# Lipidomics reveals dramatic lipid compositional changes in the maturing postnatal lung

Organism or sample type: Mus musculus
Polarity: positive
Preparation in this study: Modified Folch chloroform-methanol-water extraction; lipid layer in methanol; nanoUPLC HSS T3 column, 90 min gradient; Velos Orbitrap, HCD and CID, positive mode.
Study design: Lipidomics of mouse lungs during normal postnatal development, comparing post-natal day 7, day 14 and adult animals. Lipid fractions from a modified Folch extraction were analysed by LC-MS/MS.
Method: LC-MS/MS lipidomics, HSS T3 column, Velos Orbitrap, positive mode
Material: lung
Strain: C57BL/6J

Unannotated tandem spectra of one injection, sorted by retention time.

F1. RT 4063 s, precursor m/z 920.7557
strong (>30%): 903.7448
medium (5-30%): 572.5021 573.4962 574.5195 593.5540 598.4960 599.5385 600.5740 601.5767 619.5854 622.5045 623.5260 624.5579 625.6086 626.6179 645.5087 649.5287 650.6389 651.5566 885.7627 902.7726
weak (<5%): 627.5416

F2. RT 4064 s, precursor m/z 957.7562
strong (>30%): 624.4905 940.7484
medium (5-30%): 573.4869 609.6478 610.6753 611.5857 612.4908 623.6049 627.6270 629.5441 634.5833 636.6017 637.5597 638.6486 647.4944 660.4966 685.6333 686.5470 855.7504 922.6217 925.9243 939.6752

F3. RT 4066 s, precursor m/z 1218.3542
strong (>30%): 281.1468 311.0561 312.0854 324.9347 355.0555 385.9888 429.0538 533.1956 682.3518 755.1870 904.4089 1112.2592 1186.1918 1200.2070 1201.7548
medium (5-30%): 248.9075 281.8904 356.0193 445.0779 534.0190 608.2653 756.2609

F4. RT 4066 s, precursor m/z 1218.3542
strong (>30%): 281.1536 311.0680 354.9924 429.2362 503.0709 681.2269 1111.3486 1199.3925 1200.4164
medium (5-30%): 341.2217 371.1567 385.1456 445.0811 459.1175 607.1718 755.1409 829.2911 903.3052 963.0963 1139.1217 1185.2729 1186.2711

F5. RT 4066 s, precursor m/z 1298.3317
strong (>30%): 285.9526 311.0514 312.1612 325.0233 341.9466 343.0225 356.2436 357.0925 371.1098 387.2164 430.1111 431.1671 445.0581 460.1975 494.3135 534.3217 638.5630 639.7146 833.2516 982.4976 983.1156 1266.3165

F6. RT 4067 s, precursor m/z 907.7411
strong (>30%): 429.1319 430.0803 766.7175 889.7814 890.7391
medium (5-30%): 340.9835 341.9921 355.0719 356.1967 560.5617 561.5604 562.4282 571.4937 576.6360 585.5034 586.4938 598.5386 609.6394 621.5459 623.6271 650.6332 872.6357

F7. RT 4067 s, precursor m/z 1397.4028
strong (>30%): 237.0774
medium (5-30%): 149.0446 163.0600 223.0616 238.0788 239.0772 297.8587 304.0976 645.4871 884.8427 1039.4531 1160.0807
weak (<5%): 145.8261 196.0270 260.9396 311.0997 557.4603 571.9755 861.3630 1145.9706 1260.1909

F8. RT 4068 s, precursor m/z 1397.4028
strong (>30%): 237.0774
medium (5-30%): 163.0582 223.0611 225.0405 238.0771 311.0979 1233.2651
weak (<5%): 149.0432 239.0894 259.2411 946.6629 1007.7012

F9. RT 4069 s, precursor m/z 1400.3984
strong (>30%): 237.0774 238.0778
medium (5-30%): 149.0438 163.0586 223.0625 225.0421 239.0748 718.4838 1233.3185 1390.4617
weak (<5%): 117.9794 149.1082 299.0583 311.0914 430.8073 432.9087 443.1412 656.2217 678.5778 974.5063 978.4830 1199.1854

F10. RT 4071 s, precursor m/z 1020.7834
strong (>30%): 673.5786 674.5824 675.5664 698.5402 699.5510 1003.7563
medium (5-30%): 387.3157 388.2931 671.6395 672.5647 676.5507 697.5471 700.5754 701.5569 985.8197
weak (<5%): 294.2073 311.2163 389.3171 677.6859

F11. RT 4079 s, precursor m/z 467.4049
strong (>30%): 109.0303 183.1029 211.1199
medium (5-30%): 111.1128 123.0602 137.1012 155.0439 165.0932 193.1558 239.2209
weak (<5%): 95.0820 212.0277

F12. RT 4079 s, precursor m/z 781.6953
strong (>30%): 184.1335 507.4192 521.5413 640.6302 763.8784 764.7750
medium (5-30%): 279.0890 313.2159 384.2645 390.3899 392.4640 465.4960 468.4572 469.4929 472.2672 497.1564 522.5955 523.5109 553.5561 564.6328 609.5855 746.7778

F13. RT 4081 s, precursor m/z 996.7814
strong (>30%): 649.5497 650.5359 651.5278 979.7175
medium (5-30%): 647.5530 648.5121 652.5616 653.5629 675.5386 676.5506 677.5251 698.5023 699.4985 961.8284
weak (<5%): 337.2833 338.2865 697.6721

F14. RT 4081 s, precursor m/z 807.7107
strong (>30%): 183.9557 509.3594 521.5677 523.5269 533.5404 551.4944 590.6197 789.5934 790.7334
medium (5-30%): 313.2233 453.3410 495.4692 510.4229 511.4207 522.6273 524.5082 537.5325 541.4564 547.5616 548.4697 579.5557 749.7269

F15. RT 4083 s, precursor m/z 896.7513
strong (>30%): 879.7744
medium (5-30%): 597.5063 598.5490 599.5199 600.5173 601.5595 861.7596
weak (<5%): 549.6210 878.9702

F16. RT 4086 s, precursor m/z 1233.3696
strong (>30%): 311.0196 346.8911 369.1811 443.1847 459.0869 534.1636 683.3259 904.2885 905.2745 1202.3574
medium (5-30%): 281.0579 355.0696 357.1146 373.1934 446.9689 459.7065 607.1741 656.7812 829.2477 830.2803 1127.3417 1201.1592

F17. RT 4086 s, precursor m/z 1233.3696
strong (>30%): 266.9822 311.0069 312.1322 341.0070 355.1451 356.0732 371.1498 608.3173 756.3533 830.2891 1126.5569 1201.4489
medium (5-30%): 341.9097 372.0670 429.1167 460.1152 504.1041 606.4524 627.5341 898.6927 976.6191 1215.3639

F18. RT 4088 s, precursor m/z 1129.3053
strong (>30%): 149.0439 167.0541 221.0826 225.0412 239.0931 281.0489 285.0070 299.0596 300.0603 341.0154 355.0670 356.0669 357.0666 359.0255 360.0258
medium (5-30%): 222.0841 226.0405 301.0573 344.9724 361.0222 400.9799 429.0870

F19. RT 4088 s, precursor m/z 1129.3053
strong (>30%): 149.0437 167.0547 221.0826 225.0410 239.0931 281.0491 285.0078 299.0596 341.0147 355.0674 356.0679 359.0260 360.0268
medium (5-30%): 222.0832 226.0408 240.0939 300.0605 342.0179 344.9735 415.0343 416.0378 429.0858

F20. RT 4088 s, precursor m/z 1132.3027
strong (>30%): 281.0077 341.0454 355.0324 356.0342 357.0322 429.0806 430.0583 431.0706 432.0553 505.1472
medium (5-30%): 266.9319 269.0028 282.0718 283.0685 342.0600 342.9730 358.0419 359.0980 433.1821 503.1003 504.1254 1115.2986

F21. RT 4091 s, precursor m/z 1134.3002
strong (>30%): 281.0391 283.1066 342.0255 343.0019 355.0534 356.0792 357.0343 358.0968 429.1472 430.0862 431.1019 432.0986 433.1299 505.1834
medium (5-30%): 268.9572 282.0690 284.0004 345.0698 359.0559 434.0974 506.1142 507.1587

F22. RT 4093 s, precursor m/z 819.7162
strong (>30%): 519.4749 520.4469 521.4656 522.4590 548.4642 574.4790 601.5917 602.5353 802.6847
medium (5-30%): 184.0116 547.4944 573.5295 576.5140 784.6995 801.6920
weak (<5%): 550.5571 575.4690 603.5247

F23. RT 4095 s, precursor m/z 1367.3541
strong (>30%): 237.0776
medium (5-30%): 111.0023 142.0183 214.2144 214.8154 223.0628 238.0787 311.1035 358.4195 550.9702 771.0656 836.1940 864.5948 1189.0001 1191.2511 1207.4348 1235.5139 1291.5637

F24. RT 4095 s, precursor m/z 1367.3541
strong (>30%): 311.1838 324.9231 340.9320 355.0859 371.1977 372.1747 385.2332 429.2020 459.1829 519.1466 755.1892 756.2665 830.4178 904.3231 978.3058 1052.3568 1260.3711 1334.3802
medium (5-30%): 430.1866 460.3329 607.2136 1336.5338

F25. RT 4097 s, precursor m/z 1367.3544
strong (>30%): 312.0362 327.9987 342.0778 355.1164 372.0341 430.2233 431.3515 906.1980 1052.2288 1336.1599
medium (5-30%): 325.0127 340.9524 355.9316 373.3324 385.0561 387.0372 446.2556 459.2108 520.3137 533.1567 611.1065 980.2100

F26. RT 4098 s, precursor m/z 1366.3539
strong (>30%): 311.1852 341.0147 355.0417 429.1126 445.0667 503.1477 977.3376 1051.3696 1333.2816
medium (5-30%): 281.1182 324.9820 327.0038 371.0080 385.1346 459.3049 533.2064 607.1480 681.1636 755.1700 829.4482 915.2411 1334.5032

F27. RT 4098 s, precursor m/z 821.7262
strong (>30%): 521.4574 522.4882 523.4774 524.4857 603.5365 604.5282 804.6989
medium (5-30%): 519.4526 520.4432 548.4780 549.4796 550.5072 574.6067 575.5204 576.5067 602.5083 786.7228 803.7336
weak (<5%): 547.4449 577.4880

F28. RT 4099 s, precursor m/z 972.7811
strong (>30%): 650.5513 651.5508 955.7766
medium (5-30%): 623.5688 624.5523 625.5148 626.5438 627.6202 649.5508 652.5704 653.5637 674.6995 675.6553 677.5155
weak (<5%): 645.5876 673.6046 676.5401 701.5870 937.7955 954.7590 956.7062

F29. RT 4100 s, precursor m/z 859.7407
strong (>30%): 718.6931 842.7501
medium (5-30%): 523.5406 524.5165 549.5991 557.5851 562.7382 575.5663 577.4417 593.6126 599.2502 614.5792 717.6406 824.5106 841.8529
weak (<5%): 279.2453 335.2986 547.5765 561.5515 563.5582 576.5824 579.4337

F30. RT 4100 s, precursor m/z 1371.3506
strong (>30%): 237.0775 238.0779 239.0743
medium (5-30%): 127.0845 223.0627 240.0737 311.0924 453.8204 575.4669 598.3271 748.3196 1191.3251 1233.4862 1297.5964
weak (<5%): 270.0427 346.7582 460.1594 568.4172 643.8736 992.2114 1209.6084 1286.1033

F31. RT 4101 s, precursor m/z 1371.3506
strong (>30%): 282.1474 326.9754 341.0485 342.0827 355.1074 356.1214 357.1683 371.1299 429.1454 430.0917 431.1381 683.1909 980.4755 1056.3989 1338.1910 1339.3884
medium (5-30%): 313.1341 462.0348 536.1499 757.2511 758.2304 1055.7002

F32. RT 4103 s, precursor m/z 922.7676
strong (>30%): 905.6820
medium (5-30%): 574.4881 575.4915 576.5060 599.5095 600.5367 601.4918 624.5513 625.5114 626.5276 627.6321 650.4982 651.5179 887.7253
weak (<5%): 573.5167 577.5199 598.5196 623.4875 667.4532 906.5365

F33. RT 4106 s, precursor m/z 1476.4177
strong (>30%): 1427.3127
medium (5-30%): 1205.4136
weak (<5%): 312.0204 1203.4071

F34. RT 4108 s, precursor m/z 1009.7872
strong (>30%): 664.6066 977.8529 992.8666
medium (5-30%): 389.0498 450.5202 647.4958 649.5760 661.6212 663.4875 666.5953 676.1429 678.6577 685.5009 686.5670 687.6871 688.6686 712.5231 729.5991 868.8704 921.0266 974.7643 991.7621

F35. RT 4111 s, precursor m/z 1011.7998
strong (>30%): 649.6547 650.6077 665.6158 666.6466 976.8684 993.9188 994.8395
medium (5-30%): 309.2479 313.2297 340.3237 648.4728 664.7321 683.7372 711.6395 712.6433 713.4202 753.3549 865.9407 883.5419 951.7439 976.2640 977.7594

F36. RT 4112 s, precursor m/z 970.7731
strong (>30%): 624.5414 625.5323 953.7855
medium (5-30%): 623.5284 627.5289 647.6019 649.5336 651.5507 671.4980 673.5348
weak (<5%): 311.2575 626.4522 697.6243 935.6823

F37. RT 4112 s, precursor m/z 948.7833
strong (>30%): 651.5234 931.7688
medium (5-30%): 599.5710 600.5153 601.5807 649.5227 650.5194 913.8069
weak (<5%): 602.5438 930.9055

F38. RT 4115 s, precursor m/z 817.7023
strong (>30%): 184.0317
medium (5-30%): 184.9936 799.7892 800.7423
weak (<5%): 186.0459 798.7985

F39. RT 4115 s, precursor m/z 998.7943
strong (>30%): 651.5184 652.5361 677.5469 981.7908
medium (5-30%): 624.5288 625.5388 649.5253 650.5564 653.5759 671.5326 674.4608 675.5712 676.5426 678.5503 679.5753 700.5007 701.5319 717.4670 963.7518 980.8112
weak (<5%): 699.4808 998.7915

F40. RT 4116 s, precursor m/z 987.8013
strong (>30%): 642.5909 952.7732 969.7690 970.8107
medium (5-30%): 526.5388 577.5843 605.2571 625.6785 626.5417 640.5049 641.6052 647.6959 648.5933 652.6743 659.5179 664.7565 666.7306 668.7552 688.4876 690.6641 705.6152 927.9658

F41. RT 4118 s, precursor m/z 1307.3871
strong (>30%): 281.0576 311.1448 355.0426 372.1573 445.1353 459.2325 503.1737 831.2427 979.3630 1052.7169 1201.2874 1275.5319 1289.9927
medium (5-30%): 324.1637 535.1647 608.2512 683.2151 757.1090 905.1533 1053.3347 1127.2172 1276.5134

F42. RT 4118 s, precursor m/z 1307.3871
strong (>30%): 311.0618 312.0193 340.9458 355.0458 429.0094 503.1604 829.9628 978.3394 1051.4587 1052.6097 1274.2130
medium (5-30%): 342.0383 371.0603 445.2544 533.3300 607.1667 682.3745 827.8073 904.3606 1126.4585 1200.3575 1289.0103

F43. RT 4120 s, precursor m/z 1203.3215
strong (>30%): 281.0818 340.9904 355.1014 429.0518 430.1632 431.1095 503.1057 505.0880
medium (5-30%): 264.9851 266.9505 282.0717 282.9562 325.0604 326.9146 342.0216 343.1260 356.1004 357.0688 415.0915 504.1162 1171.2681 1187.1287

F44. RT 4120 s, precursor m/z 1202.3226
strong (>30%): 281.0748 340.9647 355.0390 429.0522 503.1437
medium (5-30%): 265.0010 266.9795 325.0564 369.1547 415.1212 577.1138 1169.2524 1184.6383 1185.3726
weak (<5%): 248.9331 295.0978 326.9768 400.9922 430.0804 724.9248 945.9901 947.0111

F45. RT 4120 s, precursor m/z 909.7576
strong (>30%): 892.7605
medium (5-30%): 562.5314 600.5503 612.5074 624.5328 650.4927 874.7405 891.7080
weak (<5%): 561.5198 576.5842 587.5823 588.5082 610.5968 611.5686 614.6066 623.5651 638.6281

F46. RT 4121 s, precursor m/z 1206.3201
strong (>30%): 281.0025 281.9524 283.0331 341.0550 343.0126 355.0451 356.0025 357.1028 358.1217 429.0458 430.0594 431.0519 432.1499 503.2017 504.1564 505.1693
medium (5-30%): 267.0390 326.9132 506.0025 1172.4934 1173.3605 1189.0630

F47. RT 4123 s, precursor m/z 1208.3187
strong (>30%): 283.0118 356.1029 357.0551 428.9871 430.1272 431.0045 432.0916 433.0661 505.1744 506.2330
medium (5-30%): 266.9666 281.0673 282.0145 340.9790 342.0417 343.0914 345.0076 355.1441 358.0789 507.0857 508.2500 1175.3632

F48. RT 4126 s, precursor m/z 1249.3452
strong (>30%): 639.1918 1189.2896 1200.1996 1231.2697
medium (5-30%): 267.1986 268.1149 298.9475 356.1986 447.0323 503.0560 533.2474 598.5407 616.6733 1063.2019 1117.9508 1120.9446 1165.3524 1171.8593 1191.0551 1213.9678 1215.0380
weak (<5%): 341.0367

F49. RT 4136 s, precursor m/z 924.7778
strong (>30%): 907.8176
medium (5-30%): 576.5818 577.5457 578.5624 579.5565 597.5298 600.5508 601.5333 625.5975 626.5658 627.5779 645.5092 669.5075 889.7559
weak (<5%): 575.5579 599.5406 649.6104 650.5610 906.8022

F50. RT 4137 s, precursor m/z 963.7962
strong (>30%): 601.5768 602.6026 618.5587 928.7432 945.7839 946.8524
medium (5-30%): 314.2578 575.6469 615.5396 616.7658 617.5885 626.1626 650.5980 663.6135 664.6222 665.6184 666.5405 668.6010 707.6177 723.6315 910.5839 919.7346

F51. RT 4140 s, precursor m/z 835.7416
strong (>30%): 313.2475 505.4407 523.4586 541.5368 551.5663 776.6311 800.8074 817.8041 818.7919
medium (5-30%): 184.0694 261.2443 479.4868 517.6304 533.5063 535.3204 537.5777 561.5457 562.6196 575.6748 576.5815 579.5002 597.5231

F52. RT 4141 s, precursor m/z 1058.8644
strong (>30%): 264.2554 612.7192 1040.8994 1041.8494 1058.8650
medium (5-30%): 281.0193 282.1003 282.8368 355.0173 357.0654 430.1583 432.0521 433.0726 601.5782 614.5615 630.8434 640.5176 648.6433 926.6974 980.6949 999.0372 1000.3901

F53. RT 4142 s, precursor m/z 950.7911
strong (>30%): 602.5463 603.5193 604.5015 605.5234 933.7452
medium (5-30%): 601.5619 623.5990 626.6489 627.4826 628.5341 629.5708 649.5051 650.5276 651.4959 652.5382 653.6326 669.5901 676.6149 915.8457 932.7589
weak (<5%): 294.1216 606.6012

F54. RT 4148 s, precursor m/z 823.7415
strong (>30%): 522.4758 523.4648 524.4808 525.4648 526.4551 548.5203 549.4618 550.4497 551.5310 576.5087 577.4968 578.4990 606.5360 806.6991
medium (5-30%): 497.5154 521.4736 547.4703 552.5353 575.5392 604.5778 605.5156 788.7267

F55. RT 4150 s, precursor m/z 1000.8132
strong (>30%): 983.7804
medium (5-30%): 650.5945 651.5396 652.5995 653.5717 678.5831 679.6268 700.5497 701.5713 965.8158
weak (<5%): 627.6592 654.5845 655.5332 677.5728 702.6179 703.5909

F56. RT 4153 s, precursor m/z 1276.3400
strong (>30%): 281.0002 340.9452 354.9977 356.0774 429.0247 430.0535 503.0767 504.0802
medium (5-30%): 265.0354 266.8845 282.0061 324.9874 326.9465 328.0222 341.9668 369.1114 414.9471 577.1957 1243.6471 1244.3209 1260.2000
weak (<5%): 295.0406

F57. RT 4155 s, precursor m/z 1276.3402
strong (>30%): 280.9655 340.9620 354.9939 429.0322 503.0634
medium (5-30%): 267.0560 295.1361 324.9941 326.9238 369.1449 415.0743 577.1616 1243.2766
weak (<5%): 355.7538 400.9864 1242.6648

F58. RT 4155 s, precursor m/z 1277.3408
strong (>30%): 281.0569 341.0790 355.0602 356.0127 357.1058 429.0759 430.1338 431.1232 503.0859 504.1343 505.1395 1246.0746
medium (5-30%): 267.0506 282.0036 283.1074 325.0670 342.0719 342.9586 358.1355 417.0549 432.1564 506.1816

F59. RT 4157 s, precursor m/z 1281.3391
strong (>30%): 280.9801 342.0233 343.0792 354.9965 356.0443 357.0599 429.1390 430.1162 431.1451 432.1365 503.1949 504.1489 505.1326
medium (5-30%): 266.9391 283.0440 341.0807 358.1324 415.4684 433.1350 506.1970 507.2769 1248.1713

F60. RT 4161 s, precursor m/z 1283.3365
strong (>30%): 282.9912 341.0024 343.0000 355.1487 356.0883 357.1375 358.0832 430.1577 431.1295 432.1041 433.1097 505.0870 506.0930 507.1359 508.1228 1250.2426
medium (5-30%): 327.1839 341.9508 344.9708 359.0171 504.1763 1265.1351

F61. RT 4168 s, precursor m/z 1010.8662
strong (>30%): 665.5977 992.8781 993.8711
medium (5-30%): 293.2773 601.7244 604.5603 613.5780 635.6055 637.7159 655.6747 714.8451 723.6123 786.6913 801.7081 859.5874 882.9686 899.7692 927.8007 934.8785 936.1609 950.7589 952.8854

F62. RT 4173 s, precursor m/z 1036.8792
strong (>30%): 978.7628 1018.8364
medium (5-30%): 377.2585 577.6122 591.5505 613.5082 675.6851 691.6999 739.7054 748.7084 756.4502 758.5048 840.6053 887.6514 901.6643 944.6868 976.6755 1000.8796 1002.9453 1004.7803 1019.7273 1030.6063

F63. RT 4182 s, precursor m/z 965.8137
strong (>30%): 604.5645 620.6170 666.4834 930.7158 947.8440 948.7708
medium (5-30%): 552.4832 602.6082 603.5986 619.5778 628.6049 644.5568 649.7919 650.5457 665.6093 667.6588 668.4413 692.5627 709.5514
weak (<5%): 339.1571 577.7013 664.5702
